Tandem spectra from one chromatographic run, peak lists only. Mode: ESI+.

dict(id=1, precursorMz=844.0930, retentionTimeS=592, mz_array=np.array([99.0829, 157.1228, 267.1207, 735.4930, 735.8334, 736.1766, 784.1995, 784.5324, 784.8639, 840.5589, 841.1153, 841.2520, 841.6114, 841.9169, 842.1171, 842.2389, 842.5559, 844.0923]), intensity_array=np.array([2, 3, 2, 3, 2, 3, 5, 9, 6, 2, 8, 3, 7, 2, 5, 5, 3, 100]))

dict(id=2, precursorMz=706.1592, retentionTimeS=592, mz_array=np.array([99.0796, 108.0861, 117.0927, 137.1062, 157.1244, 175.1339, 243.1596, 244.1687, 267.1772, 433.2805, 687.1357, 687.4712, 702.1628, 702.4761, 702.8208, 703.4841, 703.9828, 706.1492]), intensity_array=np.array([19, 17, 37, 18, 16, 13, 11, 10, 10, 10, 23, 15, 21, 36, 20, 13, 10, 100]))

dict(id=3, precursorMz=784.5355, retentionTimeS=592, mz_array=np.array([99.0817, 117.0872, 159.1350, 319.1633, 341.8595, 417.2707, 467.3112, 554.3544, 730.1517, 731.1774, 735.4937, 780.8611, 781.1999, 781.5394, 781.8659, 781.9814, 782.8812, 784.5323]), intensity_array=np.array([6, 5, 6, 5, 5, 8, 13, 8, 5, 5, 7, 6, 7, 10, 8, 8, 13, 100]))

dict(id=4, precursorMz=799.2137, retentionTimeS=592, mz_array=np.array([81.0327, 175.1327, 382.2628, 687.1318, 705.6894, 721.1675, 736.1986, 744.8232, 750.1877, 750.4256, 787.4745, 795.5145, 795.8507, 796.5411, 797.0488, 797.2143, 797.5606, 799.2042]), intensity_array=np.array([5, 5, 3, 4, 3, 4, 3, 4, 6, 4, 4, 5, 4, 5, 4, 7, 6, 100]))

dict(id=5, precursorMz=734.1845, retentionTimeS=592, mz_array=np.array([87.0428, 115.0780, 117.0923, 175.1289, 195.1506, 409.2656, 447.2979, 467.8043, 540.3518, 563.3600, 663.4322, 679.4656, 730.1480, 730.4919, 730.8273, 731.4984, 732.5285, 734.1833]), intensity_array=np.array([33, 26, 36, 26, 22, 33, 23, 33, 25, 22, 27, 56, 24, 48, 100, 31, 21, 51]))

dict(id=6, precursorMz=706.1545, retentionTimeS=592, mz_array=np.array([117.0932, 137.1080, 175.1335, 215.1449, 233.1670, 273.1841, 408.2533, 505.3333, 679.4564, 686.8054, 687.1365, 687.4692, 702.1437, 702.4761, 703.5064, 704.1411, 704.5023, 706.1478]), intensity_array=np.array([7, 8, 9, 10, 8, 8, 6, 8, 7, 10, 15, 10, 10, 20, 9, 7, 7, 100]))

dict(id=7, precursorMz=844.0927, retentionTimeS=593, mz_array=np.array([282.2696, 385.2137, 547.8681, 687.1252, 701.8176, 744.7121, 764.8456, 784.1935, 784.2747, 784.5344, 784.8659, 785.5323, 841.1027, 841.6182, 841.6718, 842.1018, 842.2334, 844.0945]), intensity_array=np.array([2, 2, 2, 2, 3, 2, 2, 7, 2, 10, 9, 6, 6, 7, 2, 4, 3, 100]))

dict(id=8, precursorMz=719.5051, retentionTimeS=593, mz_array=np.array([115.0772, 117.0904, 137.1055, 157.1196, 166.1275, 175.1330, 267.1824, 273.1834, 291.2218, 301.2041, 679.4648, 687.4836, 713.8265, 716.1572, 716.4890, 716.8075, 717.5135, 719.4998]), intensity_array=np.array([33, 96, 63, 48, 59, 48, 35, 44, 32, 37, 40, 40, 33, 83, 56, 37, 81, 100]))

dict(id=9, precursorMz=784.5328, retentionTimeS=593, mz_array=np.array([99.0764, 133.0859, 215.1472, 518.3388, 613.4045, 721.1602, 730.8217, 735.4809, 735.8322, 750.8545, 780.1882, 780.5259, 781.5073, 781.5522, 782.1553, 782.5425, 782.8823, 784.5317]), intensity_array=np.array([6, 4, 4, 4, 4, 8, 5, 5, 5, 5, 5, 7, 4, 5, 4, 6, 9, 100]))

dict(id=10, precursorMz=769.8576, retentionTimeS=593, mz_array=np.array([99.0804, 117.0894, 205.1360, 234.8358, 424.2651, 438.7909, 449.2798, 516.3550, 710.8082, 765.8625, 766.2039, 766.5286, 767.2180, 767.7795, 767.8561, 768.0596, 768.2038, 769.8535]), intensity_array=np.array([8, 7, 4, 4, 6, 5, 6, 4, 6, 13, 6, 4, 5, 13, 12, 5, 12, 100]))

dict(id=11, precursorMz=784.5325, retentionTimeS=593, mz_array=np.array([87.0449, 99.0775, 115.0736, 117.0887, 175.1312, 233.8239, 244.1657, 247.1513, 721.1567, 730.8263, 731.1619, 736.1708, 780.5414, 780.8581, 781.5552, 782.5360, 782.8794, 784.5339]), intensity_array=np.array([4, 3, 3, 4, 4, 3, 4, 3, 3, 4, 5, 4, 3, 4, 6, 7, 10, 100]))

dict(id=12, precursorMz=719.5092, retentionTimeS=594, mz_array=np.array([87.0455, 99.0799, 108.0869, 157.1217, 175.1346, 215.1489, 233.1763, 267.1768, 273.1934, 447.2917, 468.8197, 505.3360, 549.3702, 563.3678, 679.4526, 716.4858, 717.4908, 719.5121]), intensity_array=np.array([39, 61, 31, 30, 44, 39, 36, 31, 48, 27, 26, 27, 31, 26, 45, 81, 33, 100]))

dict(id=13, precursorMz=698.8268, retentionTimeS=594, mz_array=np.array([81.0323, 117.0894, 227.8109, 233.1711, 247.1591, 389.2566, 437.2743, 467.3046, 495.8235, 496.3243, 505.3254, 524.3484, 612.4133, 696.1349, 696.4710, 696.8016, 696.9733, 697.1339]), intensity_array=np.array([20, 19, 18, 29, 25, 19, 32, 39, 21, 35, 20, 19, 18, 100, 63, 67, 26, 45]))

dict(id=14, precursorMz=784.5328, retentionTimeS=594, mz_array=np.array([99.0799, 117.0924, 137.1028, 173.1153, 325.8797, 364.2435, 504.3245, 591.3702, 730.1697, 735.4986, 735.8357, 773.3862, 781.0259, 781.5193, 781.8792, 782.5513, 782.8860, 784.5313]), intensity_array=np.array([4, 4, 3, 2, 2, 2, 3, 3, 3, 4, 5, 3, 3, 3, 3, 9, 9, 100]))

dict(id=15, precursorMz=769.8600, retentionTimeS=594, mz_array=np.array([87.0452, 108.0869, 117.0910, 157.1238, 203.0539, 215.1466, 711.1583, 720.8245, 750.1605, 750.5037, 750.8437, 767.5278, 767.7733, 767.8704, 768.0257, 768.2007, 768.2739, 769.8566]), intensity_array=np.array([5, 15, 5, 7, 7, 5, 5, 11, 5, 6, 8, 10, 11, 6, 14, 6, 12, 100]))

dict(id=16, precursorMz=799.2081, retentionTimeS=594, mz_array=np.array([99.0807, 215.1419, 253.1891, 258.1652, 365.9043, 721.5051, 735.5193, 737.5051, 739.5037, 795.2090, 796.1901, 796.5579, 796.8042, 797.0414, 797.2293, 797.3007, 797.5417, 799.2054]), intensity_array=np.array([3, 2, 2, 2, 2, 3, 3, 3, 3, 3, 2, 5, 4, 9, 5, 3, 6, 100]))

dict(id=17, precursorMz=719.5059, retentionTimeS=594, mz_array=np.array([99.0823, 108.0850, 117.0891, 118.0931, 166.1302, 186.1251, 195.1487, 215.1461, 233.1779, 273.1932, 302.2093, 467.3157, 505.3251, 603.4072, 621.4221, 716.1454, 716.4865, 719.5057]), intensity_array=np.array([100, 55, 69, 54, 60, 62, 67, 70, 81, 53, 58, 68, 61, 54, 63, 82, 84, 80]))

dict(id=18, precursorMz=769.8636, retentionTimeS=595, mz_array=np.array([99.0820, 117.0895, 175.1325, 197.1200, 293.2021, 389.2552, 716.5020, 739.4761, 766.1869, 766.8520, 767.5376, 767.7788, 767.8807, 768.0388, 768.1149, 768.2014, 768.2906, 769.8554]), intensity_array=np.array([3, 6, 3, 2, 2, 2, 3, 2, 3, 2, 7, 4, 8, 6, 2, 11, 3, 100]))

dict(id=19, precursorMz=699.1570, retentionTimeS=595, mz_array=np.array([108.0870, 117.0924, 137.1081, 157.1228, 175.1371, 247.8343, 317.8921, 438.3015, 495.3231, 582.3932, 621.4248, 695.4995, 696.1306, 696.4709, 696.8025, 696.9668, 697.1339, 697.4720]), intensity_array=np.array([26, 35, 20, 20, 27, 26, 20, 21, 27, 28, 21, 23, 100, 92, 80, 23, 34, 38]))

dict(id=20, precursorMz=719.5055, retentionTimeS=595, mz_array=np.array([99.0799, 117.0913, 175.1344, 215.1512, 233.1723, 267.1766, 305.8708, 378.9241, 389.2481, 402.2558, 505.3347, 679.4578, 716.1547, 716.4801, 716.8185, 717.5026, 717.9726, 719.5046]), intensity_array=np.array([95, 64, 35, 32, 39, 35, 63, 45, 45, 34, 49, 42, 59, 46, 55, 73, 38, 100]))

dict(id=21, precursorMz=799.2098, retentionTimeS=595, mz_array=np.array([101.0945, 108.0851, 117.0901, 175.1304, 292.1825, 323.1859, 438.2873, 503.3226, 720.8431, 721.1472, 721.8163, 750.5029, 755.2502, 795.5571, 797.0529, 797.1916, 797.5504, 799.2061]), intensity_array=np.array([5, 4, 7, 3, 5, 3, 3, 4, 4, 3, 6, 5, 4, 4, 9, 4, 17, 100]))

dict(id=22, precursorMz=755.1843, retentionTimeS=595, mz_array=np.array([87.0421, 99.0824, 157.1225, 496.3081, 696.7929, 701.4824, 702.1487, 706.1611, 735.5047, 735.8282, 736.1672, 747.5192, 751.1791, 751.5085, 751.8347, 752.5312, 753.5599, 755.1824]), intensity_array=np.array([9, 10, 11, 9, 8, 9, 7, 8, 11, 9, 9, 9, 21, 18, 10, 12, 10, 100]))

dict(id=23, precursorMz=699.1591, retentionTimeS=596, mz_array=np.array([101.0985, 115.0750, 117.0905, 175.1310, 186.1215, 247.1553, 247.8283, 286.8624, 305.8695, 438.2819, 466.3011, 467.3091, 525.3428, 696.1330, 696.4687, 696.8042, 697.1372, 697.4785]), intensity_array=np.array([32, 24, 52, 46, 25, 20, 22, 22, 37, 23, 33, 37, 21, 100, 94, 76, 55, 27]))

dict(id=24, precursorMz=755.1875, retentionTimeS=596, mz_array=np.array([87.0455, 101.0845, 101.0964, 117.0886, 157.1247, 409.2552, 696.4866, 705.4713, 718.4850, 735.5100, 736.1522, 739.4901, 751.5059, 751.5420, 751.8530, 752.8593, 753.5213, 755.1830]), intensity_array=np.array([8, 7, 7, 13, 13, 12, 7, 9, 9, 8, 9, 7, 7, 7, 9, 8, 8, 100]))

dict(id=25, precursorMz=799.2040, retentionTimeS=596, mz_array=np.array([99.0810, 115.0765, 186.1235, 389.2495, 397.3098, 447.3039, 563.3719, 622.4140, 677.4619, 739.4855, 795.5365, 796.5004, 796.7801, 797.0446, 797.2211, 797.2996, 797.5699, 799.2079]), intensity_array=np.array([12, 3, 3, 3, 4, 4, 3, 4, 3, 4, 3, 6, 6, 5, 9, 4, 10, 100]))

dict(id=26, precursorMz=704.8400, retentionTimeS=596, mz_array=np.array([99.0819, 108.0847, 117.0925, 166.1271, 186.1216, 389.2521, 433.2796, 447.2935, 505.3458, 525.3408, 621.4135, 687.1328, 701.4842, 701.8118, 702.1447, 702.4802, 702.8319, 704.8337]), intensity_array=np.array([29, 61, 40, 27, 27, 36, 26, 22, 24, 21, 24, 21, 55, 100, 44, 34, 30, 21]))

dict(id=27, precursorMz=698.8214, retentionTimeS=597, mz_array=np.array([87.0436, 117.0922, 175.1336, 247.8305, 267.1780, 286.8644, 389.2504, 409.2671, 438.2882, 438.7901, 466.3053, 583.3918, 679.4659, 696.1339, 696.4647, 696.7031, 696.7990, 697.1397]), intensity_array=np.array([24, 48, 32, 29, 41, 36, 24, 20, 19, 28, 23, 21, 23, 58, 81, 20, 100, 28]))

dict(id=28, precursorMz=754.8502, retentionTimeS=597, mz_array=np.array([117.0913, 137.1054, 175.1303, 186.1252, 233.1748, 273.1915, 291.2156, 427.2859, 434.0012, 735.4940, 735.8274, 736.1693, 738.7994, 750.8448, 751.1724, 751.5134, 751.8352, 754.8439]), intensity_array=np.array([10, 6, 6, 6, 6, 8, 7, 6, 6, 14, 7, 6, 5, 13, 7, 10, 5, 100]))

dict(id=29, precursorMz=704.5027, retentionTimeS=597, mz_array=np.array([81.0305, 117.0914, 157.1204, 175.1279, 233.1703, 273.1868, 286.8573, 389.2544, 563.3809, 680.4693, 700.9550, 701.4814, 701.8095, 702.1487, 702.4710, 702.5071, 702.9855, 704.4987]), intensity_array=np.array([45, 47, 47, 48, 79, 42, 40, 47, 56, 48, 42, 59, 100, 73, 46, 42, 48, 46]))

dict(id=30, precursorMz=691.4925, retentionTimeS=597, mz_array=np.array([108.0847, 117.0929, 137.1074, 157.1031, 166.1274, 175.1349, 186.1243, 233.1699, 273.1909, 302.2087, 373.2333, 687.4636, 687.8070, 688.1356, 688.4779, 688.8086, 689.4698, 689.5260]), intensity_array=np.array([18, 26, 28, 15, 23, 39, 22, 22, 15, 18, 15, 23, 100, 35, 26, 17, 29, 21]))
